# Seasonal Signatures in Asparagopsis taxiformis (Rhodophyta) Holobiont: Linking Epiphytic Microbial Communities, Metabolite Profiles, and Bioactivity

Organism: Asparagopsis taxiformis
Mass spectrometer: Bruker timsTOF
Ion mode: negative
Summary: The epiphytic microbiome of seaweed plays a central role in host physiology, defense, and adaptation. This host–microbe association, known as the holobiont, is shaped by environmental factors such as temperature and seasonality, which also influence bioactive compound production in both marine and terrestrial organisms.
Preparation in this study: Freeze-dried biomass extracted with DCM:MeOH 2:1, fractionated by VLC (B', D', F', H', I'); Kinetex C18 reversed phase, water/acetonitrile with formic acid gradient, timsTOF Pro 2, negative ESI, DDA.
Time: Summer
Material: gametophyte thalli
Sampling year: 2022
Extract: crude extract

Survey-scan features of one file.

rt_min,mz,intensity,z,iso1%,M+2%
11.49,937.5892,4.3e3,1,55,-
11.51,1055.5257,1.6e3,-,-,-
11.53,409.4055,1.2e3,-,-,-
11.55,197.9020,1.3e3,-,-,-
11.56,356.8486,3.0e3,-,-,-
11.56,376.8562,2.1e3,-,-,-
11.56,316.8900,1.4e3,-,-,-
11.58,237.9160,2.9e3,-,-,-
11.58,411.2575,2.0e3,-,-,-
11.60,378.8523,2.4e3,-,-,-
11.60,154.9476,2.1e3,-,-,-
11.60,234.9206,1.4e3,-,-,-
11.63,239.9120,1.8e3,-,-,-
11.63,174.9540,1.8e3,-,-,-
11.63,217.8544,1.6e3,-,-,-
11.65,100.9679,3.7e3,-,-,-
11.65,176.9496,2.7e3,-,-,-
11.67,438.8177,2.2e3,-,-,-
11.67,322.8770,2.0e3,-,-,-
11.67,691.2870,1.8e3,-,-,-
11.67,123.9687,1.8e3,-,-,-
11.67,634.2973,1.7e3,-,-,-
11.67,156.9436,1.6e3,-,-,-
11.67,440.8143,1.6e3,-,-,-
11.67,380.8480,1.5e3,-,-,-
11.67,566.4792,1.2e3,-,-,-
11.69,119.9244,4.4e3,-,-,-
11.69,320.8814,4.4e3,-,-,-
11.69,298.8787,3.4e3,-,-,-
11.69,202.8910,2.6e3,-,-,-
11.69,284.2604,2.2e3,-,-,-
11.69,382.8422,2.1e3,-,-,-
11.69,319.8847,1.7e3,-,-,-
11.72,416.8146,5.6e3,1,34,86
11.72,360.8392,3.3e3,-,-,-
11.72,300.8749,3.3e3,-,-,-
11.72,511.1822,3.0e3,-,-,-
11.72,279.8710,2.6e3,-,-,-
11.72,280.8677,2.4e3,-,-,-
11.72,384.8379,2.2e3,-,-,-
11.72,199.8976,1.9e3,-,-,-
11.72,358.8443,1.9e3,-,-,-
11.72,466.3175,1.3e3,-,-,-
11.74,180.9409,5.1e3,-,-,-
11.74,240.9082,4.5e3,-,-,-
11.74,436.8210,4.0e3,1,36,-
11.74,420.9720,2.3e3,-,-,-
11.74,420.8073,1.6e3,-,-,-
11.76,132.9002,5.4e3,-,-,-
11.76,178.8442,2.2e3,-,-,-
11.76,242.9037,1.3e3,-,-,-
11.78,174.8873,2.0e3,-,-,-
11.78,180.8422,1.8e3,-,-,-
11.80,137.8919,3.6e3,-,-,-
11.80,160.9347,1.6e3,-,-,-
11.82,256.8468,2.6e3,-,-,-
11.84,354.8530,4.0e3,-,-,-
11.87,352.8605,5.4e3,-,-,-
11.87,196.8694,2.6e3,-,-,-
11.87,595.4734,1.6e3,-,-,-
11.91,274.8799,4.1e3,-,-,-
11.91,180.9265,1.8e3,-,-,-
11.91,134.9734,1.6e3,-,-,-
11.95,246.8984,3.5e3,-,-,-
11.97,339.0032,1.4e3,-,-,-
11.97,248.8954,1.3e3,-,-,-
11.98,342.8271,1.1e3,-,-,-
12.00,286.8911,3.0e3,-,-,-
12.00,429.2138,2.7e3,-,-,-
12.00,118.9519,1.7e3,-,-,-
12.02,238.8704,3.7e3,-,-,-
12.02,340.7991,1.7e3,-,-,-
12.04,234.8724,2.8e3,-,-,-
12.04,239.8713,2.1e3,-,-,-
12.04,242.8736,1.9e3,-,-,-
12.04,458.8271,1.7e3,-,-,-
12.04,394.8524,1.3e3,-,-,-
12.06,237.8715,3.2e3,-,-,-
12.06,236.8705,1.7e3,-,-,-
12.06,156.8948,1.6e3,-,-,-
12.06,116.9726,1.5e3,-,-,-
12.06,188.9058,1.4e3,-,-,-
12.08,240.8710,4.3e3,-,-,-
12.08,392.8549,2.7e3,-,-,-
12.08,159.8942,1.8e3,-,-,-
12.08,184.9681,1.3e3,-,-,-
12.10,160.8929,1.8e3,-,-,-
12.10,300.8103,1.5e3,-,-,-
12.10,238.8358,1.3e3,-,-,-
12.11,162.8935,2.4e3,-,-,-
12.13,138.9105,5.2e3,-,-,-
12.13,164.8960,1.4e3,-,-,-
12.17,428.8629,1.4e3,-,-,-
12.18,162.9601,3.6e3,-,-,-
12.18,562.7997,1.5e3,-,-,-
12.18,134.9732,1.3e3,-,-,-
12.20,367.8829,3.4e3,1,39,-
12.20,562.7683,1.9e3,-,-,-
12.20,166.9576,1.7e3,-,-,-
12.20,394.8528,1.5e3,-,-,-
12.20,384.8768,1.4e3,-,-,-
12.20,602.7612,1.4e3,-,-,-
12.22,284.8678,4.8e3,-,-,-
12.22,375.8551,2.8e3,-,-,-
12.22,824.7254,2.3e3,-,-,-
12.22,428.8368,1.6e3,-,-,-
12.24,178.9031,5.2e3,-,-,-
12.24,456.8040,4.5e3,-,-,-
12.24,416.8421,3.5e3,-,-,-
12.24,347.8868,3.5e3,-,-,-
12.24,456.8344,2.2e3,-,-,-
12.24,395.8506,2.0e3,-,-,-
12.24,718.7609,1.9e3,-,-,-
12.24,423.8186,1.6e3,-,-,-
12.24,580.8129,1.6e3,-,-,-
12.24,403.8223,1.5e3,-,-,-
12.24,474.8484,1.3e3,-,-,-
12.25,390.8319,4.5e3,-,-,-
12.25,310.8780,2.7e3,-,-,-
12.25,376.9070,2.3e3,-,-,-
12.25,273.8836,1.5e3,-,-,-
12.25,482.8716,1.4e3,-,-,-
12.25,182.9887,1.3e3,-,-,-
12.27,546.8252,4.0e3,-,-,-
12.27,156.9212,3.6e3,-,-,-
12.27,368.8490,2.0e3,-,-,-
12.27,522.8065,1.9e3,-,-,-
12.27,270.9427,1.9e3,-,-,-
12.27,238.8359,1.5e3,-,-,-
12.27,408.8553,1.2e3,-,-,-
12.27,579.8127,1.2e3,-,-,-
12.29,350.8396,4.9e3,-,-,-
12.29,612.7974,4.9e3,-,-,-
12.29,350.8701,3.1e3,-,-,-
12.29,401.8710,1.6e3,-,-,-
12.29,628.7717,1.2e3,-,-,-
12.31,192.9115,2.8e3,-,-,-
12.31,496.7961,2.6e3,-,-,-
12.31,434.8543,2.1e3,-,-,-
12.31,417.8616,1.6e3,-,-,-
12.32,100.9858,5.4e3,-,-,-
12.32,416.8994,2.3e3,-,-,-
12.32,310.9352,2.1e3,-,-,-
12.32,244.9061,2.0e3,-,-,-
12.32,246.9429,1.9e3,-,-,-
12.34,204.9134,2.2e3,-,-,-
12.34,540.8204,1.4e3,-,-,-
12.36,144.9755,5.2e3,-,-,-
12.44,204.9707,1.7e3,-,-,-
12.46,184.9681,1.3e3,-,-,-
12.48,436.8436,1.7e3,-,-,-
12.49,370.8728,2.1e3,-,-,-
12.56,264.9087,2.1e3,-,-,-
12.68,224.9161,2.1e3,-,-,-
12.72,118.9518,1.3e3,-,-,-
12.85,204.9710,1.6e3,-,-,-
13.01,154.9475,1.2e3,-,-,-
13.15,201.0257,2.4e3,-,-,-
13.21,255.2333,1.6e3,-,-,-
13.25,141.0169,4.5e3,-,-,-
13.25,370.8730,1.2e3,-,-,-
13.30,246.9306,1.4e3,-,-,-
13.40,217.0034,2.9e3,-,-,-
13.42,156.9435,1.4e3,-,-,-
13.49,328.8802,3.4e3,-,-,-
13.51,288.8878,1.4e3,-,-,-
13.51,376.9074,1.3e3,-,-,-
13.53,270.9431,1.5e3,-,-,-
13.55,220.9139,1.5e3,-,-,-
13.56,440.8608,3.2e3,-,-,-
13.56,394.8513,2.8e3,-,-,-
13.56,500.8159,1.6e3,-,-,-
13.58,434.8458,2.3e3,-,-,-
13.60,456.8040,1.9e3,-,-,-
13.60,204.9710,1.6e3,-,-,-
13.62,328.8802,3.4e3,-,-,-
13.62,310.8781,2.5e3,-,-,-
13.64,456.8353,1.3e3,-,-,-
13.66,222.9154,3.2e3,-,-,-
13.66,244.9062,2.0e3,-,-,-
13.68,144.9649,3.9e3,-,-,-
13.68,140.9784,3.9e3,-,-,-
13.68,416.8421,2.1e3,-,-,-
13.68,506.8327,1.9e3,-,-,-
13.70,299.0448,3.5e3,-,-,-
13.70,204.9136,2.8e3,-,-,-
13.72,339.0034,4.9e3,-,-,-
13.72,301.0528,4.6e3,-,-,-
13.72,407.0167,2.5e3,-,-,-
13.72,512.9814,1.7e3,-,-,-
13.74,315.1583,3.8e3,-,-,-
13.74,341.0450,1.8e3,-,-,-
13.76,220.1471,4.8e3,-,-,-
13.78,156.9435,1.3e3,-,-,-
13.78,255.2335,1.3e3,-,-,-
13.80,350.8397,2.4e3,-,-,-
13.80,246.8985,1.9e3,-,-,-
13.82,261.0260,1.7e3,-,-,-
13.84,156.9212,4.7e3,-,-,-
13.85,390.8318,2.2e3,-,-,-
